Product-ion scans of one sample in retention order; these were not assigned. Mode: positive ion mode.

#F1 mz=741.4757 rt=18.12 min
739.4449	24
739.9529	23
741.4763	999

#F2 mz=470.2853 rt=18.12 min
133.0869	57
136.0763	100
470.2850	999

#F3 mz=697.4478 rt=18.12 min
695.4239	71
695.9227	62
697.4488	999

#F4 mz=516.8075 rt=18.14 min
514.3113	195
514.8116	122
516.8068	999

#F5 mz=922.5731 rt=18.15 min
199.1324	39
920.5945	101
922.5723	999

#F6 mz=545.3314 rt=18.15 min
185.1176	45
227.2009	62
543.3303	68
543.8308	71
545.3292	999

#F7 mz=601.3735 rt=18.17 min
199.1331	64
307.2626	32
567.3414	29
598.8569	36
599.3577	62
599.8683	55
601.3732	999

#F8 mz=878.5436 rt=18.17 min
199.1327	28
723.4138	82
739.4093	64
876.5680	55
878.5466	999

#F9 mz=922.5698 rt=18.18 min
199.1326	53
767.4366	123
783.4337	110
919.5880	52
920.5955	97
922.5714	999

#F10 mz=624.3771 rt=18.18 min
95.0859	21
199.1335	49
201.1135	23
307.2641	39
325.2755	21
621.8895	24
622.3817	37
624.3777	999

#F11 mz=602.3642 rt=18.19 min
89.0599	25
199.1328	51
201.1125	31
307.2638	39
325.2737	37
602.3639	999

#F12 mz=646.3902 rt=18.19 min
199.1327	33
307.2636	32
644.3973	31
644.8887	28
646.3905	999

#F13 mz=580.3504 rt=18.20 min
67.0547	18
81.0695	20
89.0598	22
199.1331	43
201.1129	40
307.2626	29
325.2733	27
545.3287	19
578.3562	22
580.3513	999

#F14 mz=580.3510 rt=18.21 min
95.0853	24
199.1336	37
201.1117	27
307.2633	34
325.2731	15
578.3555	20
580.3510	999

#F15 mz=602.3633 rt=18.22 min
199.1329	39
201.1123	28
307.2640	22
325.2746	16
569.3274	14
600.3742	26
600.8618	16
602.3634	999

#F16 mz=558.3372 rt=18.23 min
67.0543	14
199.1333	34
201.1123	35
307.2640	35
325.2753	14
558.3380	999

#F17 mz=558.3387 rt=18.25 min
81.0701	12
199.1333	32
201.1137	23
307.2631	22
556.3505	12
558.3379	999

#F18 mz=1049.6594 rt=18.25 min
199.1335	28
307.2626	14
751.4088	30
875.5680	16
1047.6793	390
1049.6600	999

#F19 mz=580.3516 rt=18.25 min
81.0700	20
89.0595	22
199.1331	35
255.2332	43
307.2622	21
577.8582	22
578.3533	24
580.3519	999

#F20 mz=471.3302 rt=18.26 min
95.0859	13
469.3151	62
471.3299	999

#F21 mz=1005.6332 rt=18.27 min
199.1338	22
307.2635	25
707.3802	13
1003.6538	324
1005.6340	999

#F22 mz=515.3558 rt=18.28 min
95.0857	11
199.1331	22
201.1121	14
513.3190	22
513.8220	11
515.3558	999

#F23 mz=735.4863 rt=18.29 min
735.4857	999

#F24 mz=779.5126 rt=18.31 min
551.3065	7
779.5131	999

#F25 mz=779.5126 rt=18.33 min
227.2011	7
374.3033	7
777.4668	5
779.5121	999

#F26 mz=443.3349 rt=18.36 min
170.0542	21
255.2314	21
283.1523	20
374.3030	36
375.3069	14
443.3344	999

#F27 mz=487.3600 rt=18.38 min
199.1319	16
227.0884	15
327.1772	22
449.3601	15
487.3597	999

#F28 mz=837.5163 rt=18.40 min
214.1177	94
243.1205	81
287.1473	122
331.1727	93
579.2974	81
679.3866	867
680.3901	303
695.3813	999
696.3851	334
837.5169	81

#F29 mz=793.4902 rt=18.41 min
200.1023	87
243.1209	90
287.1468	154
331.1728	98
463.2520	90
535.2714	81
635.3613	828
636.3641	266
651.3562	999
652.3599	308

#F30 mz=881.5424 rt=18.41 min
271.1519	88
287.1465	96
331.1737	114
375.2000	82
623.3238	101
723.4127	884
724.4156	288
739.4075	999
740.4110	365
741.4133	100

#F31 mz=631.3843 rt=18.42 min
89.0596	13
199.1331	13
215.1282	42
227.2009	9
307.2645	23
325.2722	19
596.3642	13
596.8630	9
629.3912	19
631.3842	999

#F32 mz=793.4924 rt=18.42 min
200.1018	90
243.1202	129
287.1459	171
331.1734	111
535.2708	112
635.3599	822
636.3633	287
651.3550	999
652.3586	327
793.4920	89

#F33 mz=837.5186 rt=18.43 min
200.1015	106
287.1467	174
331.1736	115
374.3034	101
375.1996	84
679.3875	811
680.3903	313
695.3815	999
696.3843	340
697.3896	84

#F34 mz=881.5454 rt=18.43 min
287.1467	115
331.1731	121
375.1995	101
623.3262	94
723.4126	799
724.4163	300
739.4071	999
740.4105	334
741.4128	97
881.5408	95

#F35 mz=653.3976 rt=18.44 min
215.1277	18
307.2650	10
325.2739	10
618.3732	18
618.8730	11
620.3631	12
620.8663	12
651.3999	15
653.3964	999

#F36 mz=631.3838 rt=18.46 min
199.1324	12
215.1277	13
307.2622	12
596.3620	16
596.8629	10
598.3483	16
598.8494	13
629.3857	15
631.3826	999

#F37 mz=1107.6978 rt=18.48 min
809.4485	43
810.4514	19
811.4584	7
919.5945	26
920.5953	22
921.5333	8
921.5978	7
1041.6255	8
1105.6675	14
1107.6982	999

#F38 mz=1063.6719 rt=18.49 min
199.1319	5
215.1285	6
307.2619	6
577.3174	6
765.4205	27
766.4254	10
875.5686	21
876.5690	11
1061.6488	10
1063.6724	999

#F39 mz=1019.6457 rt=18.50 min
199.1323	7
215.1279	10
721.3978	13
722.3979	6
831.5421	9
832.5430	5
1017.6195	11
1019.6461	999

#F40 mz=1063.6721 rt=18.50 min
215.1269	6
307.2625	5
577.3169	5
765.4209	34
766.4251	13
875.5659	24
876.5719	9
877.5139	7
1061.6433	14
1063.6722	999

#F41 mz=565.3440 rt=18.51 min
81.0701	8
199.1319	13
215.1277	25
226.9518	11
227.2002	11
307.2629	14
325.2754	11
530.3253	14
565.3444	999

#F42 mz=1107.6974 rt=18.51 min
809.4479	39
810.4509	22
919.5928	33
920.5977	22
1037.6577	21
1038.6595	12
1041.6283	29
1042.6324	22
1105.6589	23
1107.6980	999

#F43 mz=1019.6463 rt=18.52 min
721.3969	20
722.3995	5
831.5427	10
832.5411	5
1017.6132	8
1019.6461	999

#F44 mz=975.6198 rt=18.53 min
199.1329	6
215.1273	6
307.2621	7
677.3686	9
787.5150	7
973.6030	6
975.6190	999

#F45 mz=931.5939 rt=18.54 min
199.1327	8
215.1271	7
307.2633	8
633.3439	6
743.4917	5
929.5744	13
931.5937	999

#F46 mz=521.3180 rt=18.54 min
199.1328	47
215.1279	39
227.1998	38
281.2473	74
521.3177	999

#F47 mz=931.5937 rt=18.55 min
199.1320	8
215.1278	7
929.5724	10
931.5932	999

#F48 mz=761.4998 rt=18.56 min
507.2737	7
761.4992	999

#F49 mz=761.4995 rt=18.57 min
507.2740	8
761.5010	999

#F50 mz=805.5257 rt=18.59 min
215.1267	5
551.3016	10
623.3257	6
803.5033	5
803.5414	5
805.5261	999

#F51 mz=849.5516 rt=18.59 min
199.1324	6
215.1278	13
305.2469	6
307.2635	13
595.3246	8
847.5045	5
849.5520	999

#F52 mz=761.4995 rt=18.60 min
759.4428	5
759.4802	6
761.5005	999

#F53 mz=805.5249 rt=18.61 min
215.1269	7
551.3031	9
803.0376	10
803.5132	7
805.5253	999

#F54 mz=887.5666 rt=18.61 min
199.1322	12
281.2457	10
885.5452	15
887.5676	999

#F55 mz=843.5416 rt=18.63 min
281.2475	12
841.5097	13
843.5421	999

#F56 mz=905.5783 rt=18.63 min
226.9513	27
307.2629	10
903.5393	24
903.5980	233
905.5777	999

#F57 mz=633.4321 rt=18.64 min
631.3882	54
631.4258	37
631.8839	42
633.4320	999

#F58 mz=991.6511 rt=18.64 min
989.5851	19
989.6343	59
991.6501	999

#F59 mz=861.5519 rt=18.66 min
533.1996	10
859.5203	18
859.5739	140
861.5533	999

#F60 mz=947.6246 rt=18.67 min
945.6150	32
947.6258	999

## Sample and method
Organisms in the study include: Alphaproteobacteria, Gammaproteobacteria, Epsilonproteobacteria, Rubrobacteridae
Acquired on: maXis
Preparation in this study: Cultures (100 mL, mostly ASW/HD 1:10) grown 3-5 days; biomass extracted with acetone, reconstituted in acetonitrile; UPLC C18 column, positive ESI, Bruker maXis HD QToF, data-dependent MS/MS.
Study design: Sixty difficult-to-grow marine and terrestrial bacterial strains from four phyla were cultivated and their intracellular metabolomes profiled by LC-MS/MS. The aim was to compare metabolic potential across strains and phyla and pre-select promising producers of novel natural products. The design has one extract per strain and no treatment groups.
Extract: acetone extract of biomass
Method: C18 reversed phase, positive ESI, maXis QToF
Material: bacterial cells
Study: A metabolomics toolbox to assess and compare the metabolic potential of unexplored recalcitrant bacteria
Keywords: recalcitrant bacteria, marine bacteria, soil bacteria, novel bacteria species
